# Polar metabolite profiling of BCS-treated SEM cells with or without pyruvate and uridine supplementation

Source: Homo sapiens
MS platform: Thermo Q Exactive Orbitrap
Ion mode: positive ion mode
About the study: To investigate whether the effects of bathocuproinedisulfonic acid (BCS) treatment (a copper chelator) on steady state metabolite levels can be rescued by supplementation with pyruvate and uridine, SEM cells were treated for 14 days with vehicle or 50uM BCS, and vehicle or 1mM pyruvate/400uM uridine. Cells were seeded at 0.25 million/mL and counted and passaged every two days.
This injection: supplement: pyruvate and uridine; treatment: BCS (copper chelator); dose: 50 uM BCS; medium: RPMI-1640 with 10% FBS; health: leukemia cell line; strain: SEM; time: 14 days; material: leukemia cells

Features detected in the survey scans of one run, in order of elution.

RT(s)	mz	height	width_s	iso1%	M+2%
119	310.221	3.9e5	10	-	-
119	78.285	3.9e5	10	-	-
119	316.210	3.9e5	7	-	-
119	439.350	3.2e5	9	-	-
119	414.225	2.8e5	9	-	-
119	367.266	2.8e5	6	-	-
119	249.184	2.0e5	10	-	-
120	260.164	5.4e5	9	-	-
120	278.093	5.3e5	7	-	-
120	175.148	4.9e5	12	-	-
120	972.725	4.7e5	16	-	-
120	117.091	4.6e5	10	-	-
120	787.658	4.5e5	22	-	-
120	101.059	4.4e5	13	-	-
120	191.164	3.8e5	9	-	-
120	256.226	3.8e5	9	-	-
120	370.277	3.7e5	6	-	-
120	233.174	3.4e5	9	-	-
120	330.335	3.4e5	12	-	-
120	225.195	3.3e5	7	-	-
120	269.210	3.3e5	12	-	-
120	460.202	3.1e5	15	-	-
120	181.122	3.0e5	10	-	-
120	195.137	3.0e5	16	-	-
120	324.236	2.9e5	7	-	-
120	185.117	2.3e5	10	-	-
120	179.143	2.3e5	7	-	-
120	541.145	2.2e5	6	-	-
120	139.111	2.0e5	25	-	-
120	123.116	1.7e5	18	-	-
120	331.116	1.5e5	6	-	-
121	487.097	4.2e5	18	-	-
121	235.153	3.7e5	9	-	-
121	279.179	3.6e5	7	-	-
121	165.054	3.5e5	9	-	-
121	167.106	3.5e5	9	-	-
121	255.158	3.3e5	7	-	-
121	272.185	2.5e5	15	-	-
121	273.253	2.5e5	16	-	-
121	286.248	2.4e5	6	-	-
121	121.101	1.3e5	18	-	-
123	348.063	5.7e5	19	-	-
123	326.252	5.0e5	7	-	-
123	113.059	4.2e5	6	-	-
123	91.054	3.5e5	9	-	-
123	219.122	3.0e5	6	-	-
123	153.090	2.8e5	18	-	-
123	225.148	2.6e5	12	-	-
123	397.303	2.6e5	12	-	-
123	464.280	2.6e5	9	-	-
123	315.226	2.4e5	10	-	-
123	179.125	2.1e5	19	-	-
123	141.091	1.9e5	13	-	-
123	197.153	1.9e5	13	-	-
123	508.374	1.9e5	7	-	-
123	95.085	1.3e5	12	-	-
123	183.137	1.2e5	13	-	-
124	207.158	4.1e5	10	-	-
124	393.157	3.8e5	7	-	-
124	234.133	3.2e5	10	-	-
124	482.322	2.5e5	10	-	-
124	517.328	2.3e5	7	-	-
124	500.303	2.1e5	6	-	-
124	816.695	2.1e5	28	-	-
124	285.216	1.9e5	6	-	-
124	243.158	1.6e5	13	-	-
124	544.339	1.6e5	7	-	-
124	480.343	1.5e5	6	-	-
126	352.130	4.8e5	9	-	-
126	241.169	4.3e5	9	-	-
126	114.037	4.1e5	6	-	-
126	200.164	3.7e5	12	-	-
126	373.059	3.0e5	7	-	-
126	173.080	2.8e5	28	-	-
126	312.237	2.7e5	6	-	-
126	233.078	2.7e5	7	-	-
126	288.216	2.2e5	10	-	-
126	169.085	2.1e5	12	-	-
126	139.075	2.0e5	18	-	-
126	97.064	1.9e5	16	-	-
126	312.113	1.8e5	19	-	-
126	229.143	1.6e5	9	-	-
126	157.085	1.6e5	9	-	-
126	159.065	1.3e5	10	-	-
127	220.132	3.6e5	9	-	-
127	252.059	3.2e5	9	-	-
127	191.127	2.8e5	12	-	-
127	285.093	2.2e5	21	-	-
127	169.122	1.8e5	12	-	-
127	228.122	1.7e5	13	-	-
127	608.383	1.7e5	6	-	-
127	133.101	1.6e5	19	-	-
127	286.200	1.6e5	16	-	-
127	117.054	1.3e5	7	-	-
129	281.195	4.7e5	7	-	-
129	564.355	3.0e5	9	-	-
129	230.117	2.7e5	6	-	-
129	274.200	2.3e5	10	-	-
129	186.148	1.8e5	12	-	-
129	310.109	1.6e5	18	-	-
129	494.322	1.6e5	7	-	-
129	168.138	1.5e5	16	-	-
129	164.107	1.5e5	7	-	-
129	230.138	1.4e5	19	-	-
129	513.113	1.4e5	9	-	-
129	210.148	1.4e5	15	-	-
129	151.111	1.3e5	21	-	-
129	178.159	1.2e5	19	-	-
129	214.143	1.2e5	6	-	-
129	286.211	1.2e5	6	-	-
130	520.330	5.3e5	7	29	-
130	183.101	3.6e5	10	-	-
130	155.106	2.2e5	40	-	-
130	299.195	2.2e5	6	-	-
130	199.169	2.1e5	13	-	-
130	136.112	2.0e5	74	-	-
130	149.117	1.9e5	13	-	-
130	174.112	1.7e5	6	-	-
130	230.247	1.4e5	7	-	-
130	120.080	1.1e5	6	-	-
132	138.127	3.5e5	6	-	-
132	274.273	3.4e5	13	-	-
132	294.154	3.4e5	7	-	-
132	173.132	2.9e5	7	-	-
132	227.177	2.9e5	7	-	-
132	202.180	2.7e5	12	-	-
132	395.993	2.5e5	9	-	-
132	277.127	2.5e5	7	-	-
132	124.112	2.5e5	7	-	-
132	345.284	2.3e5	7	-	-
132	331.257	2.2e5	6	-	-
132	282.145	2.1e5	6	-	-
132	245.187	2.0e5	10	-	-
132	413.020	2.0e5	7	-	-
132	191.143	2.0e5	15	-	-
132	83.085	1.8e5	7	-	-
132	72.044	1.7e5	9	-	-
132	491.038	1.5e5	7	-	-
132	290.268	1.1e5	9	-	-
132	213.159	1.0e5	150	-	-
132	301.211	1.0e5	9	-	-
133	180.101	5.3e5	15	-	-
133	450.319	3.6e5	9	-	-
133	238.044	2.8e5	7	-	-
133	346.155	2.2e5	7	-	-
133	414.297	2.0e5	7	-	-
133	254.159	1.6e5	6	-	-
133	150.091	1.1e5	7	-	-
135	223.153	4.0e5	7	-	-
135	432.308	3.1e5	9	-	-
135	517.120	2.8e5	7	-	-
135	164.074	2.6e5	6	-	-
135	247.087	2.5e5	7	-	-
135	131.118	2.2e5	33	-	-
135	267.180	2.1e5	9	-	-
135	327.981	2.1e5	6	-	-
135	499.097	1.8e5	6	-	-
135	481.048	1.5e5	6	-	-
135	73.064	1.1e5	10	-	-
135	123.099	1.0e5	29	-	-
135	274.164	9.6e4	7	-	-
136	165.102	2.4e5	9	-	-
138	357.236	5.0e5	7	-	-
138	451.060	4.8e5	7	-	-
138	251.175	4.5e5	7	-	-
138	249.134	3.2e5	6	-	-
138	288.227	3.1e5	6	-	-
138	518.003	2.7e5	6	-	-
138	165.112	2.4e5	6	-	-
138	219.112	2.1e5	7	-	-
138	155.117	2.0e5	6	-	-
138	149.132	1.9e5	9	-	-
138	202.086	1.8e5	7	-	-
138	198.112	1.6e5	33	-	-
138	340.210	1.6e5	15	-	-
138	253.164	1.4e5	9	-	-
138	153.102	1.2e5	16	-	-
138	754.525	1.2e5	13	-	-
138	107.070	9.0e4	38	-	-
139	233.124	5.5e5	6	-	-
139	260.185	5.4e5	9	-	-
139	179.128	4.1e5	7	-	-
139	219.056	3.8e5	6	-	-
139	313.966	3.6e5	6	-	-
139	555.040	3.3e5	6	-	-
139	265.164	3.0e5	4	-	-
139	246.169	2.8e5	6	-	-
139	152.107	2.6e5	10	-	-
139	156.138	2.2e5	16	-	-
139	186.112	2.2e5	12	-	-
139	298.163	2.1e5	10	-	-
139	227.211	1.9e5	9	-	-
139	136.075	1.8e5	12	-	-
139	158.117	1.8e5	16	-	-
139	185.117	1.7e5	9	-	-
139	144.138	1.7e5	84	-	-
139	200.128	1.7e5	18	-	-
139	213.148	1.7e5	12	-	-
139	194.117	1.7e5	102	-	-
139	243.054	1.6e5	22	-	-
139	202.118	1.5e5	6	-	-
139	168.101	1.5e5	9	-	-
139	128.070	1.4e5	24	-	-
139	213.123	1.3e5	7	-	-
139	90.091	1.2e5	105	-	-
139	154.122	1.2e5	15	-	-
139	201.112	1.2e5	12	-	-
139	227.127	1.2e5	27	-	-
139	313.174	1.1e5	30	-	-
141	340.257	5.7e5	6	-	-
141	196.096	5.6e5	7	-	-
141	262.150	4.6e5	4	-	-
141	242.174	4.6e5	7	-	-
141	367.003	4.6e5	4	-	-
141	170.153	4.6e5	6	-	-
141	152.143	4.6e5	4	-	-
141	174.148	4.6e5	6	-	-
141	149.071	4.5e5	26	-	-
141	302.195	3.5e5	4	-	-
141	156.080	2.5e5	10	-	-
141	251.148	2.5e5	6	-	-
141	135.116	2.3e5	7	-	-
141	305.155	2.3e5	4	-	-
141	209.138	2.2e5	13	-	-
141	244.154	1.7e5	19	-	-
141	180.138	1.6e5	4	-	-
141	128.107	1.6e5	16	-	-
141	153.127	1.5e5	7	-	-
141	125.107	1.5e5	9	-	-
141	284.205	1.4e5	10	-	-
141	215.138	1.4e5	6	-	-
141	137.059	1.3e5	6	-	-
141	156.101	1.0e5	51	-	-
141	151.086	1.0e5	15	-	-
141	344.205	9.1e4	9	-	-
142	177.112	5.3e5	14	-	-
142	470.066	5.0e5	7	42	-
142	195.076	3.4e5	6	-	-
142	341.168	3.3e5	6	-	-
142	543.065	2.1e5	6	-	-
142	137.071	1.8e5	17	-	-
142	174.112	1.2e5	32	-	-
142	142.086	1.2e5	63	-	-
144	184.133	2.8e5	11	-	-
144	183.112	2.8e5	12	-	-
144	211.045	1.2e5	14	-	-
144	154.044	1.2e5	90	-	-
144	119.089	9.0e4	65	-	-
144	195.113	9.0e4	15	-	-
145	250.987	3.7e5	81	-	-
145	160.133	1.0e5	78	-	-
147	152.047	3.2e5	146	-	-
147	234.076	3.0e5	57	-	-
147	231.169	1.3e5	20	-	-
147	146.165	8.3e4	45	-	-
147	195.115	7.2e4	9	-	-
147	650.639	5.2e4	15	-	-
147	725.551	5.1e4	17	-	-
147	116.143	4.9e4	18	-	-
148	283.029	2.0e5	21	-	-
148	130.122	1.1e5	17	-	-
148	123.040	6.2e4	54	-	-
148	776.601	4.9e4	8	-	-
150	139.123	2.3e5	35	-	-
150	213.087	1.8e5	14	-	-
150	190.097	9.5e4	14	-	-
150	159.185	7.6e4	81	-	-
150	533.442	6.6e4	85	-	-
150	213.152	5.5e4	8	-	-
150	198.076	5.0e4	11	-	-
151	139.086	2.2e5	18	-	-
151	187.144	6.2e4	17	-	-
151	199.071	5.2e4	12	-	-
153	121.076	3.5e5	14	-	-
153	270.096	1.0e5	12	-	-
153	250.050	8.4e4	21	-	-
153	314.159	6.4e4	14	-	-
153	314.179	6.3e4	14	-	-
153	343.293	5.0e4	50	-	-
153	238.089	4.0e4	12	-	-
154	227.175	4.9e5	20	15	-
154	239.078	4.8e5	14	-	-
154	124.075	2.9e5	12	-	-
154	226.083	8.3e4	8	-	-
154	160.075	6.1e4	15	-	-
154	611.178	4.5e4	24	-	-
154	193.001	4.2e4	8	-	-
156	214.107	4.2e5	17	13	-
156	199.096	3.1e5	23	-	-
156	216.122	2.5e5	30	-	-
156	172.096	2.2e5	18	-	-
156	158.081	6.4e4	71	-	-
156	194.080	6.1e4	30	-	-
156	72.081	5.5e4	35	-	-
156	252.996	5.0e4	33	-	-
156	384.293	4.9e4	23	-	-
157	169.133	3.6e5	18	-	-
157	502.242	7.4e4	93	-	-
157	123.091	7.1e4	45	-	-
157	314.145	5.4e4	50	-	-
157	233.174	5.4e4	23	-	-
157	116.107	5.1e4	30	-	-
157	297.107	4.5e4	21	-	-
157	531.406	4.3e4	11	-	-
157	187.082	4.1e4	12	-	-
157	157.085	4.0e4	17	-	-
157	119.085	3.8e4	12	-	-
159	169.097	1.7e5	17	-	-
159	206.138	6.7e4	29	-	-
159	258.096	5.4e4	17	-	-
159	326.252	4.6e4	20	-	-
159	181.085	4.4e4	6	-	-
159	277.199	4.0e4	8	-	-
159	759.212	3.9e4	15	-	-
160	333.333	7.3e4	27	-	-
160	179.081	5.9e4	38	-	-
160	201.123	5.7e4	14	-	-
160	256.226	5.5e4	75	-	-
160	293.174	4.8e4	36	-	-
160	431.381	4.6e4	32	-	-
160	211.107	4.5e4	9	-	-
160	283.189	4.2e4	12	-	-
162	208.015	3.4e5	27	-	-
162	290.268	8.0e4	101	-	-
163	125.071	2.1e5	54	-	-
163	210.013	1.1e5	24	-	-
163	173.136	1.1e5	23	-	-
163	313.102	8.6e4	21	-	-
163	71.085	4.3e4	39	-	-
163	791.556	4.1e4	9	-	-
165	127.050	2.7e5	11	-	-
165	229.070	9.6e4	14	-	-
165	299.950	6.4e4	17	-	-
165	116.016	5.4e4	11	-	-
165	110.060	5.3e4	14	-	-
165	269.963	4.9e4	24	-	-
165	226.143	4.9e4	21	-	-
165	151.102	4.8e4	6	-	-
165	294.226	4.1e4	11	-	-
166	170.044	4.8e5	15	9	-
166	100.075	2.9e5	57	-	-
166	188.055	2.5e5	18	-	-
166	128.143	1.5e5	108	-	-
166	155.117	9.4e4	21	-	-
166	193.133	7.9e4	112	-	-
166	219.174	5.4e4	42	-	-
166	255.074	5.3e4	38	-	-
166	263.041	5.0e4	14	-	-
166	87.044	4.5e4	12	-	-
166	196.154	4.1e4	8	-	-
168	241.059	4.5e5	38	-	-
168	366.073	4.3e5	30	15	-
168	332.329	3.0e5	29	-	-
168	202.143	1.2e5	42	-	-
168	284.933	1.1e5	41	-	-
168	270.102	8.4e4	79	-	-
168	514.929	6.7e4	33	-	-
168	95.060	5.1e4	9	-	-
168	222.112	4.8e4	50	-	-
169	124.063	4.5e5	14	-	-
169	268.960	4.1e5	45	-	-
169	523.078	2.2e5	29	-	-
169	243.054	1.7e5	75	-	-
169	165.048	9.9e4	12	-	-
169	184.112	7.5e4	87	-	-
169	544.068	6.1e4	21	-	-
169	184.038	5.4e4	27	-	-
169	150.063	4.8e4	14	-	-
169	221.138	4.5e4	17	-	-
169	242.211	4.4e4	24	-	-
169	197.117	4.0e4	17	-	-
171	130.086	3.8e5	21	-	-
171	568.988	2.1e5	23	24	-
171	228.047	1.1e5	17	-	-
171	202.107	9.1e4	72	-	-
171	131.081	8.7e4	18	-	-
171	214.071	8.5e4	27	-	-
171	300.142	7.1e4	18	-	-
171	171.076	6.4e4	18	-	-
171	253.154	6.4e4	117	-	-
171	368.423	5.3e4	20	-	-
171	344.226	5.1e4	45	-	-
171	136.100	5.1e4	11	-	-
171	279.179	5.1e4	32	-	-
171	457.302	4.8e4	33	-	-
171	539.168	4.7e4	29	-	-
171	252.188	4.3e4	11	-	-
171	193.001	4.2e4	15	-	-
171	489.088	4.2e4	9	-	-
171	301.065	4.0e4	8	-	-
171	133.101	4.0e4	14	-	-
173	433.028	6.1e4	21	-	-
173	323.086	5.4e4	29	-	-
173	448.991	4.2e4	12	-	-
173	170.081	4.0e4	12	-	-
174	298.095	2.9e5	15	-	-
174	543.065	1.6e5	27	-	-
174	299.086	1.3e5	15	-	-
174	203.062	6.2e4	63	-	-
174	400.252	5.4e4	24	-	-
